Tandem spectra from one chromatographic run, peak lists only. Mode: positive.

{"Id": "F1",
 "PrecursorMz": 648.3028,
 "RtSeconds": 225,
 "m_z": [278.0940,463.1999,260.0821,296.1030,242.0750,248.0867,445.1910,333.0653,417.1518,345.1732,467.1662,279.0941,464.1979,446.1884,335.0606,418.1490,269.0967,346.1710,261.0887,316.0769,159.0412,231.0961],
 "y": [100.0,31.9,31.5,27.4,25.8,25.4,23.9,23.8,21.4,20.1,19.2,15.1,14.9,11.8,11.0,10.5,10.1,9.9,9.6,8.5,7.2,7.2]}

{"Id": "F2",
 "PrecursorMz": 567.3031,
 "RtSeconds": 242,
 "m_z": [567.3036,159.0809,495.3163,337.2746,210.1372,337.2551,355.2633,114.0540,565.4066,565.3545,549.3055,203.1852,158.0936,130.0678,513.3289,298.9969,337.0607,514.3210,262.1367,338.2481,321.0226,131.9233],
 "y": [100.0,19.5,17.0,14.7,13.2,12.2,12.0,11.3,11.1,10.1,9.9,9.4,9.0,8.6,8.4,8.2,7.6,7.6,7.1,7.1,6.9,6.7]}

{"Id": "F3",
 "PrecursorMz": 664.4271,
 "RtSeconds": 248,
 "m_z": [664.4277,156.0786,494.3327,512.3469,661.3835,273.1281,175.1180,116.0684,290.1530,545.3306,216.1565,86.0933,177.0874,230.1171,471.3305,646.4205,495.3398,332.2015,201.1050,134.0654,145.0977,332.8962],
 "y": [100.0,11.4,9.7,8.4,8.2,8.1,7.9,5.7,5.7,5.5,4.6,4.5,4.1,4.0,4.0,3.9,3.8,3.7,3.6,3.5,3.5,3.4]}

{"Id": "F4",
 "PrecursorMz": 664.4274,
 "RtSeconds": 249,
 "m_z": [664.4253,551.3401,175.1222,552.3405,661.3837,496.3438,603.2905,114.0771,273.1543,272.1420,273.1213,177.0885,422.1764,662.3752,647.4384,359.1024,566.2084,374.0489,489.3581,643.4102,492.3303,494.3406],
 "y": [100.0,19.6,18.5,9.7,9.2,6.6,6.4,5.9,5.0,4.8,4.7,4.5,4.5,4.5,4.3,4.2,4.1,4.0,4.0,4.0,3.9,3.9]}

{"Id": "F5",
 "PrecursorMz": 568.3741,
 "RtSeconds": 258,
 "m_z": [549.4014,550.4034,553.3752,551.4087,179.0946,511.3521,554.3569,495.3229,512.3372,565.3978,197.1026,527.3063,555.3608,529.3668],
 "y": [100.0,41.6,12.7,11.9,10.2,8.1,7.8,7.4,5.1,4.4,4.2,4.0,3.6,3.5]}

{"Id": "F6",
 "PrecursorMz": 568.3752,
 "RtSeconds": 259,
 "m_z": [549.4034,550.4033,553.3745,179.0945,511.3506,512.3584,554.3678,551.4021,337.2577,536.3450,533.3931,545.3326,513.3560,527.3109,197.1037,452.2962,495.3199,151.0983,529.3094,535.0705,486.3127],
 "y": [100.0,34.3,26.8,16.7,15.4,10.3,8.8,7.3,6.8,5.2,4.5,4.4,4.1,4.1,3.7,3.5,3.2,3.2,3.1,3.1,3.0]}

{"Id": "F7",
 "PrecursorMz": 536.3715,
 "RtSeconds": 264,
 "m_z": [159.0797,483.3327,325.2532,156.0775,326.2610,145.1037,515.3579,283.2478,307.2398,265.2021,484.3613,471.3569,82.0616,465.2517,111.0737,199.1473,217.1636,245.1950,340.2702,490.3844,266.1995,465.3152],
 "y": [100.0,56.3,35.0,30.1,29.2,27.6,26.2,22.7,21.3,19.9,19.9,18.8,17.2,16.7,15.8,15.8,15.3,15.0,14.5,14.5,14.2,14.2]}

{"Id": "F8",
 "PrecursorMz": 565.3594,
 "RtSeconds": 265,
 "m_z": [565.3577,563.3549,543.3845,549.4052,405.7178,209.1424,548.3585,179.0929,485.2425,550.4014,336.1476,485.3789,550.3327,163.0722,416.9845,561.8688,124.0487,541.3198,307.1350,496.3190,524.8367,558.3297],
 "y": [100.0,5.5,4.5,4.3,3.9,3.6,3.1,2.9,2.7,2.7,2.6,2.6,2.6,2.5,2.5,2.4,2.3,2.3,2.3,2.3,2.2,2.2]}

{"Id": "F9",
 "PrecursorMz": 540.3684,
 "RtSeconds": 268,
 "m_z": [526.3638,170.0941,110.0708,521.3951,527.3676,485.3767,508.3484,503.3838,484.3070,498.3573,148.0605,130.0525,84.0777,522.3986,448.3300,339.2676,525.3778,466.3485,509.3552,150.0561,484.3669,147.1133],
 "y": [100.0,62.6,19.8,18.4,16.2,15.5,13.2,12.1,8.8,7.7,6.1,5.7,5.2,5.1,5.0,4.9,4.5,3.9,3.6,3.5,3.3,3.1]}

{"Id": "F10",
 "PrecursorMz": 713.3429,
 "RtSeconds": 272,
 "m_z": [713.3416,339.0591,697.3394,652.3216,622.0275,668.3307,695.3292,681.2502,176.0451,484.3066,563.4108,682.2343,117.0881,190.9951,340.0733,698.4646,110.0699,161.1326,711.2756,614.3344,121.0991,137.0601],
 "y": [100.0,5.5,4.8,4.4,4.2,3.5,3.4,3.4,3.1,3.1,3.1,2.8,2.6,2.6,2.5,2.5,2.4,2.3,2.3,2.3,2.2,2.1]}

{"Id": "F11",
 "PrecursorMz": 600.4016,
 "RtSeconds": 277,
 "m_z": [156.0772,512.3481,530.3624,513.3601,494.3336,110.0715,531.3586,495.3401,82.9408,84.0789,126.9578,449.3251,157.0864,210.0818,430.8833,138.0707,144.9590,241.0889,402.0885,177.1272,216.9203,270.1811],
 "y": [100.0,91.9,76.9,73.3,34.8,27.3,22.8,20.7,12.3,11.4,10.5,10.5,10.2,10.2,9.6,9.0,9.0,9.0,8.7,8.4,8.4,8.4]}

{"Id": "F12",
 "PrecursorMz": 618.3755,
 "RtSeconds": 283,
 "m_z": [228.1000,540.0071,182.0959,558.0186,618.3777,549.4042,110.0713,156.0770,477.9907,393.9720,475.9987,415.9742,600.3635,616.3232,455.9869,413.9792,550.4081,229.1021,331.9525,287.9515,582.3544,184.1157],
 "y": [100.0,76.1,43.2,23.7,22.7,21.2,18.3,18.2,17.3,15.9,14.1,13.6,12.2,11.9,10.7,8.3,8.2,7.3,7.1,7.0,6.9,6.6]}

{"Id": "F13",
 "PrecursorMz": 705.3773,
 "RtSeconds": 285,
 "m_z": [687.3636,331.0961,669.3633,670.3577,623.3520,688.3657,641.3594,705.3787,624.3622,155.0142,339.2659,671.3654,147.1185,314.0731,159.1163,200.0703,239.1834,586.2696,215.1803,228.0369,285.0961,83.0590],
 "y": [100.0,89.2,67.9,64.3,63.8,55.0,31.6,29.8,27.0,26.0,23.9,20.6,18.2,18.0,17.2,16.7,16.2,15.2,14.6,14.1,13.9,12.1]}

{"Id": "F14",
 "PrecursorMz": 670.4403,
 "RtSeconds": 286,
 "m_z": [530.3616,512.3467,156.0770,513.3525,531.3665,670.4438,495.3436,157.0791,86.0946,150.0549,616.3152,552.3137,600.4094,640.6638,494.3471,283.1010,110.0699,185.0951,311.3023,228.0369,129.1008,212.9352],
 "y": [100.0,69.0,57.8,29.6,26.0,19.7,18.6,17.5,14.2,13.4,13.4,13.1,12.9,12.3,11.2,10.7,10.1,10.1,10.1,9.9,9.3,9.3]}

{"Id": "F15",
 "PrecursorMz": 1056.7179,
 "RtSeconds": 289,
 "m_z": [532.3756,550.3858,497.3388,533.3787,551.3887,515.3504,498.3425,471.3602,514.3647,516.3538,534.3808,552.3917,472.3618,499.3454,339.2704],
 "y": [100.0,88.7,68.2,31.9,31.1,27.2,21.3,14.8,14.3,8.6,6.4,5.2,5.0,4.7,3.6]}

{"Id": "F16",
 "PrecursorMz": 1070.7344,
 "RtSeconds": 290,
 "m_z": [550.3857,532.3756,497.3391,551.3889,533.3787,515.3510,498.3422,471.3599,514.3655,516.3541,552.3937,534.3837,503.3494,472.3641,499.3457],
 "y": [100.0,87.9,52.3,32.6,28.3,22.6,17.2,12.7,11.7,6.5,6.4,5.3,3.7,3.6,3.5]}

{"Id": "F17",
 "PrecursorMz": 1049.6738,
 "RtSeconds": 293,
 "m_z": [543.3412,544.3441,529.3245,545.3477,530.3293,522.3270,497.3381,503.3515,504.3143],
 "y": [100.0,35.1,16.8,5.5,5.0,4.9,4.1,3.7,3.6]}

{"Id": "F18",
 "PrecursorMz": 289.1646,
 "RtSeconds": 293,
 "m_z": [242.2500,118.0845,107.0829,122.0806,149.1344,249.1571,97.9898,88.0736,243.2531,229.2406,169.0997,221.0497,259.1772,81.0725,206.1138,110.0848,212.1557,222.0162,165.0896,203.9982,229.1190,271.1712],
 "y": [100.0,24.2,22.0,20.0,15.9,15.0,14.2,14.0,12.3,11.1,10.4,9.4,9.4,8.7,8.7,8.5,8.5,8.5,8.2,8.2,8.2,8.2]}

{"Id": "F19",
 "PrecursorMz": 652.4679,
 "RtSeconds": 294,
 "m_z": [652.4694,616.3292,147.0772,594.3418,559.3070,634.4564,617.3169,129.0683,472.3358,485.3347,110.0716,97.0379,322.2661,340.3031,649.4133,649.5208,211.1413,588.3276,584.3038,262.1026,467.2827,528.2598],
 "y": [100.0,18.4,10.0,9.7,9.6,7.8,7.7,7.0,6.7,6.5,6.0,5.8,5.8,5.4,5.4,5.1,4.9,4.9,4.6,4.5,4.5,4.5]}

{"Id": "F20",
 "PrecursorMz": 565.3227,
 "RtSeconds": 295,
 "m_z": [565.3204,562.3129,563.3238,498.3193,339.2713,239.1898,545.2996,511.3626,173.0945,161.1367,191.1005,189.0419,321.2672,543.3440,151.1150,456.3498,521.3333,163.1450,188.0453,415.2901,177.1688,277.2795],
 "y": [100.0,11.1,7.3,6.5,5.5,4.8,4.7,4.7,3.7,3.6,3.6,3.6,3.3,2.8,2.6,2.6,2.6,2.5,2.4,2.4,2.3,2.3]}

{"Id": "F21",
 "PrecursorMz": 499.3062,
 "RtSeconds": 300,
 "m_z": [484.3058,128.0327,444.3126,485.3087,440.3154,445.3145,106.0491,470.2584,397.2726,339.2696,488.2692,110.0207,201.1672,466.2985,415.2885,456.2821,482.2616,321.2574,474.2897,471.2632,340.2704,452.2448],
 "y": [100.0,43.3,28.9,18.1,11.9,10.7,9.8,9.7,9.3,9.1,9.0,7.5,7.5,6.1,5.5,5.1,4.8,4.4,4.1,4.0,3.8,3.8]}

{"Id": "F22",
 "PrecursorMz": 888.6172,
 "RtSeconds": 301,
 "m_z": [444.3130,462.3243,445.3153,339.2704,106.0492,463.3282,446.3172,340.2744,201.1675,321.2609],
 "y": [100.0,33.6,30.3,14.8,11.5,11.0,6.1,4.6,3.6,3.4]}

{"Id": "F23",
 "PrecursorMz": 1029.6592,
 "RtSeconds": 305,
 "m_z": [486.3238,504.3340,472.3072,487.3274,490.3189,505.3377,473.3105,148.0626,339.2710,491.3240,488.3303,522.3429,321.2628,506.3400],
 "y": [100.0,70.1,34.5,26.1,17.8,17.7,12.3,11.1,7.1,5.8,5.3,4.1,3.6,3.2]}

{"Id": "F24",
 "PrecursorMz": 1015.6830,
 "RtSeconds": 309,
 "m_z": [486.3235,504.3331,517.3339,516.3296,458.3284,518.3362,487.3264,476.3376,505.3370,339.2710,459.3317,477.3429,148.0606,488.3286,519.3425,522.3439,321.2596,120.0671,538.3115],
 "y": [100.0,65.9,56.6,42.6,37.8,34.4,26.3,22.9,19.7,11.7,9.4,7.8,7.3,6.7,5.1,4.2,3.3,3.1,3.0]}

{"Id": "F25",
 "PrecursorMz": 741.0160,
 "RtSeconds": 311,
 "m_z": [458.3281,476.3383,459.3312,477.3412,120.0654,339.2707,460.3357,478.3442,494.3472],
 "y": [100.0,55.8,29.8,18.4,11.9,11.9,5.9,3.6,3.1]}

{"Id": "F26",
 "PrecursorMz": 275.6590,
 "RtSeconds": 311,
 "m_z": [117.0685,233.1333,189.1692,217.1210,191.8473,84.0419,187.0724,114.0868,156.0113,256.2650,175.1461,123.0810,147.0976,201.0435,236.0761,255.2123,105.0705,190.0961,206.0262,258.0618,95.0833,264.0670],
 "y": [100.0,82.4,66.2,61.8,60.3,51.5,51.5,50.0,50.0,44.1,42.7,41.2,41.2,41.2,41.2,39.7,38.2,38.2,38.2,38.2,35.3,35.3]}

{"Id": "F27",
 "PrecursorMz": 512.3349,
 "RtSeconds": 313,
 "m_z": [142.0479,454.3302,498.3196,512.3339,488.2719,458.3293,470.2581,339.2698,506.2873,452.2495,397.2759,120.0661,340.2732,455.3339,472.3021,480.3062,215.1780,471.2575,472.3413,119.0928,175.1497,436.3196],
 "y": [100.0,88.2,76.3,62.2,26.9,23.2,21.4,14.6,12.9,12.1,10.9,9.7,9.1,8.4,7.7,6.9,6.4,5.9,5.2,4.9,4.9,4.8]}

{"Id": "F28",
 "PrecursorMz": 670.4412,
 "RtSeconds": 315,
 "m_z": [512.3484,530.3600,531.3636,494.3419,670.4329,156.0774,513.3488,539.3121,532.3834,601.3128,495.3493,339.2637,313.0540,494.2819,80.9454,146.1120,195.1154,538.3082,626.2184,518.3077,548.7849,610.3093],
 "y": [100.0,92.0,32.9,27.1,24.3,24.1,22.0,15.3,10.7,9.0,7.5,7.3,7.1,6.7,6.5,6.5,6.5,6.3,6.3,6.1,5.9,5.9]}

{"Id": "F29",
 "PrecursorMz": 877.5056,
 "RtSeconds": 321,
 "m_z": [594.3423,536.3373,595.3427,537.3389,198.0782,554.3488,610.3047,555.3522,611.3085,339.2752,628.3094,596.3530,556.3478,201.1651],
 "y": [100.0,72.0,32.6,22.8,21.7,21.7,17.7,10.8,7.2,6.7,5.4,4.9,4.4,3.8]}

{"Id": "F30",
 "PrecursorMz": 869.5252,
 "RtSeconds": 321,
 "m_z": [594.3373,536.3349,554.3478,595.3439,537.3401,198.0779,555.3521,556.3531,538.3560,339.2660,596.3419],
 "y": [100.0,41.8,36.5,36.2,17.9,15.6,9.6,8.2,7.3,4.8,3.5]}

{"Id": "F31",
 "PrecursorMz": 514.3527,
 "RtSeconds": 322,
 "m_z": [514.3525,511.3483,512.3557,512.3081,454.3346,498.3196,140.0701,396.2941,177.1687,305.6773,313.1653,496.3355,93.0682,81.0688,352.3388,239.2129,498.3613,123.0858,415.2780,432.2606,354.1975,398.2723],
 "y": [100.0,24.8,23.7,11.4,7.0,6.9,5.6,5.6,5.2,5.1,5.1,5.1,4.7,4.6,4.1,3.8,3.6,3.5,3.5,3.5,3.2,3.1]}

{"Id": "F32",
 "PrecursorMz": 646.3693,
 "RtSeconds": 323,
 "m_z": [156.0775,494.3376,512.3486,110.0712,495.3432,513.3538,157.0801,610.3029,646.3640,496.3427,448.3335,339.2682,512.2871,628.3168,643.3951,141.0939,616.3282,449.3394,644.3951,285.1145],
 "y": [100.0,91.7,60.0,49.3,23.1,11.9,7.6,7.2,7.1,6.4,6.1,6.0,5.8,4.6,4.6,4.0,3.6,3.5,3.3,3.2]}

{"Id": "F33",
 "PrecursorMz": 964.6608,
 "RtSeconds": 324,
 "m_z": [536.3395,554.3452,537.3419,198.0788,555.3524,339.2704,538.3533,578.3494,572.3695,556.3551,199.0869,149.1327,152.0711,321.2708],
 "y": [100.0,44.6,33.3,28.3,17.7,10.7,7.5,6.9,4.4,4.0,4.0,3.4,3.4,3.3]}

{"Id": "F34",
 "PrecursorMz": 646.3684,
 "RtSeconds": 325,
 "m_z": [156.0788,512.3514,494.3464,489.3725,110.0701,495.3511,471.3583,646.3781,496.3431,508.2911,513.3481,610.2949,507.3889,133.0623,490.3764,644.0018,616.3041,512.4393,564.3094,215.1902,141.0943,582.2997],
 "y": [100.0,95.3,93.2,60.1,58.4,37.2,20.7,20.7,18.6,17.6,15.7,14.7,13.2,11.6,11.6,11.4,9.3,8.9,7.8,7.6,7.4,7.4]}

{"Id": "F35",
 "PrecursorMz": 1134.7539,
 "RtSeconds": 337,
 "m_z": [561.3906,543.3802,578.3456,562.3937,497.3383,579.3994,544.3830,579.3488,580.4061,563.3969,498.3414,580.3522,545.3895],
 "y": [100.0,49.0,36.2,34.4,20.2,19.9,16.0,13.4,7.0,6.5,5.8,3.2,3.2]}

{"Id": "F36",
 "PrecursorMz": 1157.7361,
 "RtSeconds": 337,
 "m_z": [602.3812,603.3835,601.3835,561.3913,584.3704,543.3807,562.3939,604.3871,585.3745,579.3992,497.3392],
 "y": [100.0,36.9,33.2,17.7,14.8,8.7,7.0,6.4,4.7,4.1,3.0]}

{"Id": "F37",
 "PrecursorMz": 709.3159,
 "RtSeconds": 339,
 "m_z": [709.3146,335.0381,691.3062,484.3079,518.2900,692.3158,497.3332,248.0047,485.3010,110.0199,336.0381,466.2943,591.2983,397.2731,693.3135,519.2887,617.3422,516.2752,339.2718,550.2586,694.3262,214.0180],
 "y": [100.0,17.0,8.7,7.3,5.6,4.7,3.3,3.1,2.9,2.9,2.6,2.4,2.2,2.1,1.7,1.6,1.3,1.0,1.0,1.0,0.8,0.8]}

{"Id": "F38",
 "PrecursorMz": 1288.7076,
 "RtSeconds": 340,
 "m_z": [602.3813,709.3154,601.3812,710.3190,603.3842,711.3163,731.2982,604.3877,584.3771,712.3197],
 "y": [100.0,83.6,45.1,36.0,35.5,15.9,9.0,6.5,5.5,5.5]}

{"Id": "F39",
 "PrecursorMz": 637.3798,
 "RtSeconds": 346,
 "m_z": [637.3807,591.3367,592.3395,468.3095,600.3198,339.2711,601.3560,602.3516,321.2639,519.3639,486.3094,148.0600,461.2847,594.3605,445.2348,443.7982,184.0583,129.1005,495.3659,498.3404,295.2491,555.2555],
 "y": [100.0,26.4,6.1,2.9,2.8,2.4,2.4,1.8,1.6,1.4,1.4,1.4,1.4,1.2,1.2,1.1,1.1,1.0,1.0,1.0,1.0,1.0]}

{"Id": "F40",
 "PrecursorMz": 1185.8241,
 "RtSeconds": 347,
 "m_z": [575.4063,557.3959,576.4082,593.4144,558.3978,511.3554,594.4160,577.4186,615.3967,512.3583,637.3785],
 "y": [100.0,39.9,37.7,25.6,14.6,11.6,7.1,6.3,4.9,4.6,4.3]}

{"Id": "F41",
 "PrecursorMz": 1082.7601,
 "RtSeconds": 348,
 "m_z": [575.4057,557.3951,511.3554,576.4078,593.4162,558.4000,512.3567,577.4082,529.3631,594.4160,454.3325,472.3410,339.2693,559.4070,485.3773,219.1371,455.3457],
 "y": [100.0,48.4,35.9,32.7,19.8,15.6,12.8,6.8,6.6,6.4,6.3,5.2,4.8,4.7,4.4,4.0,3.9]}

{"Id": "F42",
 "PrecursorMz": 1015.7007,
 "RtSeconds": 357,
 "m_z": [454.3336,472.3432,488.3205,455.3372,456.3468,473.3463,506.3306,489.3234,339.2712,474.3563,150.0598,507.3344,457.3538,490.3507,116.0704,321.2602],
 "y": [100.0,65.0,45.5,32.2,25.7,21.0,19.8,15.0,10.3,9.8,8.4,6.4,6.3,5.9,5.2,3.8]}

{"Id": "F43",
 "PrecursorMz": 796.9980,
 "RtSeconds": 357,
 "m_z": [546.3232,488.3207,547.3264,506.3313,489.3238,548.3240,150.0604,339.2742,507.3347,490.3276,508.3329,321.2626],
 "y": [100.0,59.4,36.7,23.7,17.7,13.4,11.3,6.8,5.2,4.9,4.4,3.9]}

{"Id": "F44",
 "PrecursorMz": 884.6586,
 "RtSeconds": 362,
 "m_z": [456.3488,474.3591,457.3532,475.3624,118.0861,339.2713,458.3560,321.2610],
 "y": [100.0,35.1,29.2,11.5,8.0,7.0,5.1,3.9]}

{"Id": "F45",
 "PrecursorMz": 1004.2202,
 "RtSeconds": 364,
 "m_z": [415.2839,416.2877,433.2938,611.4271,611.9296,357.2815,807.5715,434.2979,612.4305,417.2893,808.5778,358.2844],
 "y": [100.0,27.1,26.6,15.4,10.5,9.6,8.2,7.0,4.5,4.5,4.0,3.3]}

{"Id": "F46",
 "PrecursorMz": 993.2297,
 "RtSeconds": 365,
 "m_z": [357.2816,415.2831,358.2845,416.2870,433.2950,375.2918,807.5709,808.5770,434.2980,359.2880,376.2945,786.5942,785.5939,210.0752,417.2885],
 "y": [100.0,88.8,26.4,24.6,23.7,18.2,10.3,5.7,5.5,4.9,4.6,3.8,3.6,3.3,3.0]}

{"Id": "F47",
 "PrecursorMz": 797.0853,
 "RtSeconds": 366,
 "m_z": [357.2815,415.2843,358.2858,433.2945,416.2861,375.2923,397.2742,339.2697,434.3038],
 "y": [100.0,75.6,26.0,25.4,19.3,5.0,4.4,4.2,4.0]}

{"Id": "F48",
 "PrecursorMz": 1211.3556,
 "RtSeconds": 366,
 "m_z": [622.4180,622.9203,415.2838,623.4204,819.0646,818.5663,829.5540,819.5688,433.2932,623.9208,416.2876,830.5588,437.2632,357.2770,820.0672,434.2978,417.2959,831.5625,619.4071],
 "y": [100.0,75.4,38.9,26.3,22.4,19.5,17.7,12.1,9.5,7.9,7.8,7.2,6.5,5.4,5.1,4.8,4.3,3.5,3.1]}

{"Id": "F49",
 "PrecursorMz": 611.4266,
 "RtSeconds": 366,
 "m_z": [415.2852,357.2796,416.2857,449.2589,433.2952,358.2896,431.2533,434.2924,467.2733,450.2609,120.0816,417.2862,215.1832,339.2715,175.1511,451.2596],
 "y": [100.0,39.7,36.9,33.9,23.3,10.2,9.9,8.7,7.9,6.7,4.6,4.5,4.4,4.4,4.1,3.2]}

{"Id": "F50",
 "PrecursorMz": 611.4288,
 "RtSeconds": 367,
 "m_z": [415.2835,357.2812,449.2607,416.2862,433.2948,120.0801,358.2860,339.2669,121.1006,467.2643,450.2636,431.2516,434.3009,109.0992,135.0492,163.1527,275.2041,161.1331,536.3282,219.1747,133.0985,166.0887],
 "y": [100.0,46.2,39.3,34.4,26.2,15.4,15.4,13.4,8.1,7.7,7.2,7.1,7.0,6.0,5.4,4.1,4.1,4.0,4.0,4.0,3.8,3.7]}

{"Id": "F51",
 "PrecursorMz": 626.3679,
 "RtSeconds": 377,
 "m_z": [623.0308,624.0316,504.3494,321.2591,541.0114,608.3539,189.1307,163.1478,622.0327,107.0873,135.1171,224.0971,142.0832,559.0054,177.1265,516.3067,558.0035,479.0073,339.2722,149.1337,161.1265,458.2402],
 "y": [100.0,30.2,16.8,15.4,14.8,9.0,8.5,7.7,7.7,7.5,7.0,6.8,6.6,5.6,5.5,5.5,5.3,5.1,5.0,4.9,4.8,4.8]}

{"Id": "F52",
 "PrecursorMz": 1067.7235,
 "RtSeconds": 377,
 "m_z": [562.3514,528.3672,563.3529,529.3698,526.3496,564.3563,530.3740,527.3556],
 "y": [100.0,84.5,33.3,25.8,11.1,6.0,5.3,4.6]}

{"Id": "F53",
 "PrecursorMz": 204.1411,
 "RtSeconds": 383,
 "m_z": [204.1405,188.1090,189.1160,190.1187,174.0921,179.0575,146.0959,145.1073,134.0990,115.0901],
 "y": [100.0,90.2,60.6,16.7,14.9,7.0,4.3,3.4,3.4,3.0]}

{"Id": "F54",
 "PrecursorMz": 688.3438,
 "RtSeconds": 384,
 "m_z": [688.3403,642.2996,159.0923,212.0562,188.0732,643.3166,339.2725,497.3562,525.3461,321.2611,515.3670,560.3262,200.9544,598.3128,543.3589,301.1102,341.0293,546.3236,128.9557,656.3911,140.0315,314.0737],
 "y": [100.0,29.6,19.6,16.4,13.1,13.1,10.1,9.9,9.2,8.0,8.0,7.3,6.8,6.8,6.0,5.9,5.9,5.9,5.5,5.2,5.0,5.0]}

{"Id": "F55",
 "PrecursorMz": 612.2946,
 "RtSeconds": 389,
 "m_z": [612.2944,566.2487,567.2542,437.2643,238.0122,609.3555,610.3435,279.1263,568.2576,219.1150,522.2566,86.0945,133.1049,97.0264,138.0576,546.3184,137.0554,203.1485,557.4771,191.9709,573.4114,182.0854],
 "y": [100.0,18.2,8.9,7.9,7.4,6.0,4.1,4.0,3.9,3.7,3.2,3.0,2.8,2.7,2.7,2.7,2.6,2.6,2.6,2.5,2.5,2.5]}

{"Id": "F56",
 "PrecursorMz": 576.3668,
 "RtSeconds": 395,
 "m_z": [576.3613,301.1474,188.0731,470.3629,205.0996,339.2703,132.1005,543.3613,109.1012,175.1500,532.3403,471.3658,213.1668,197.0809,319.1555,368.3671,216.1834,163.1601,176.1638,323.2780,573.3837,82.9428],
 "y": [100.0,66.3,16.2,15.8,9.5,8.5,8.4,7.1,6.6,6.4,5.6,5.2,4.5,4.4,4.4,4.3,4.1,4.0,3.6,3.6,3.6,3.5]}

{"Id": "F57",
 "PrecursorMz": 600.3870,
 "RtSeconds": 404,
 "m_z": [510.3568,511.3613,600.3873,426.3063,512.3632,444.3093,227.0789,215.1753,142.0468,154.0817],
 "y": [100.0,31.1,15.2,13.0,7.0,6.9,3.9,3.5,3.3,3.3]}

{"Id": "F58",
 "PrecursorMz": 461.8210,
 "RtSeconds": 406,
 "m_z": [229.0837,371.1838,183.0769,339.2719,159.1185,177.1292,259.0582,187.1487,161.1353,372.1919,184.0825,119.0883,321.2621,357.2896,230.0850,229.1658,340.2810,341.1802,201.1712,257.1966,280.2219,83.0841],
 "y": [100.0,76.6,28.7,25.6,19.0,17.0,17.0,12.8,11.5,11.3,10.5,10.1,9.8,9.8,9.7,8.7,8.6,8.5,8.4,8.4,8.3,7.8]}

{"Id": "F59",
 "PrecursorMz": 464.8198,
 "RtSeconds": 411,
 "m_z": [299.0643,223.0657,225.0448,281.0551,300.0656,301.0634,355.0710,224.0648,207.0352,285.0134,226.0465,297.0867,167.0566,149.0445,227.0420,267.0024,282.0549,161.1334,213.1633,356.0676,283.0493,175.1498],
 "y": [100.0,82.8,57.6,30.3,23.5,22.9,19.6,15.3,14.2,13.7,12.7,10.7,9.6,8.0,7.1,6.8,6.8,6.7,5.7,5.6,5.3,5.2]}

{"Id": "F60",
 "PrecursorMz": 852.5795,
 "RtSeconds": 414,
 "m_z": [339.2708,460.2895,444.3122,321.2599,340.2744,461.2930,442.2781,445.3173,798.5441,426.3041,817.5599,122.0271,322.2623,478.2984,816.5615,462.2925,799.5532,76.0193,201.1651,149.1335,175.1485,161.1347],
 "y": [100.0,93.2,45.4,35.2,28.7,26.0,18.4,16.2,13.5,13.1,12.4,9.4,8.2,8.0,8.0,7.8,7.8,7.1,6.2,6.1,6.0,5.8]}

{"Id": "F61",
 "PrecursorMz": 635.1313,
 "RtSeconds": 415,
 "m_z": [635.1294,221.1174,173.1425,184.8910,277.1503,121.1045,244.8478,191.1063,571.4092,197.1219,261.1612,431.2611,633.1618,81.0712,191.1410,228.0385,323.1540,339.0608,342.2596,349.1859,415.2784,250.1136],
 "y": [100.0,6.1,5.9,5.9,5.8,4.5,4.3,4.2,4.1,4.0,3.9,3.9,3.9,3.8,3.7,3.7,3.7,3.6,3.6,3.6,3.6,3.4]}

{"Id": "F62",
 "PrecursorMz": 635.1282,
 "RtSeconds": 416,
 "m_z": [635.1295,405.3180,633.1728,357.1528,393.6526,437.8093,415.2868,137.1333,245.2189,293.1367,552.0874,133.1003,353.1949,469.1874,511.3004,523.4072,557.3498,97.0992,293.1735,108.0786,197.1260,204.1857],
 "y": [100.0,6.4,5.9,5.4,5.3,5.3,5.0,4.9,4.8,4.5,4.4,4.3,4.3,4.0,4.0,4.0,4.0,3.9,3.9,3.8,3.8,3.8]}

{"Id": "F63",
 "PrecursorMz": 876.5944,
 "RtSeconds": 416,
 "m_z": [876.5905,484.3064,471.3214,839.4619,339.2673,485.3014,845.6411,827.6248,355.2604,321.2627,840.4666,501.2097,462.2853,403.1345,857.4728,133.0612,489.3686,455.3106,472.3441,472.3288,454.3082,757.4064],
 "y": [100.0,30.3,20.6,16.6,13.1,9.0,8.8,7.6,7.2,7.0,6.9,5.8,5.7,5.5,5.3,5.2,5.1,4.7,4.7,4.4,4.0,4.0]}

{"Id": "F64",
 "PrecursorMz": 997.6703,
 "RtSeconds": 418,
 "m_z": [809.6195,827.6271,471.3569,828.6325,810.6220,339.2727,845.6417,229.0852,472.3606,846.6416,489.3697,811.6246,321.2608,829.6339,115.0888,584.3731,791.6138,453.3555,340.2656,847.6410,812.6285,864.6628],
 "y": [100.0,90.6,87.1,60.5,47.3,37.6,37.6,35.7,22.0,17.5,17.4,16.1,14.0,11.7,10.1,9.9,7.7,7.2,7.0,6.5,6.2,6.1]}

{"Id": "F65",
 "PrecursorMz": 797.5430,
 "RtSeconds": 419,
 "m_z": [219.1767,543.3586,205.1005,544.3646,561.3719,188.0723,220.1832,562.3699,339.2650,321.2563,545.3549,159.0912,797.5322,427.2449,340.2745,177.1246,405.3406,221.1887,795.5427,203.1520],
 "y": [100.0,51.0,34.8,24.5,18.3,17.9,13.0,11.4,10.3,5.1,5.1,4.8,4.6,4.3,4.2,3.4,3.4,3.2,3.2,3.1]}

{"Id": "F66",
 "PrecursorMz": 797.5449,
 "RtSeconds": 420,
 "m_z": [219.1779,543.3593,205.0990,561.3681,544.3636,188.0727,220.1848,562.3759,339.2690,779.5454,159.0943,797.5479,206.1059,340.2727,287.1406,215.1817,794.4503,189.0788,257.1925,369.2191],
 "y": [100.0,54.5,31.1,27.8,26.7,20.5,14.1,10.0,9.0,6.7,6.0,4.7,4.4,3.7,3.6,3.5,3.3,3.1,3.1,3.1]}

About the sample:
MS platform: maXis
Study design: Synthetic mixtures of conjugated bile acids were made by coupling bile acids with amino acids and analysed by LC-MS/MS to build reference spectra. These standards support reverse metabolomics searches of public data. There are no biological groups to compare.
Method: maXis Q-ToF LC-MS/MS
Material: synthetic conjugated bile acid mixture (bile acids CA, CDCA, DCA, HDCA, UDCA, muricholic acids with amino acids)
Run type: standard
Data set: Synthetic Conjugated Bile Acid Mixtures qtof
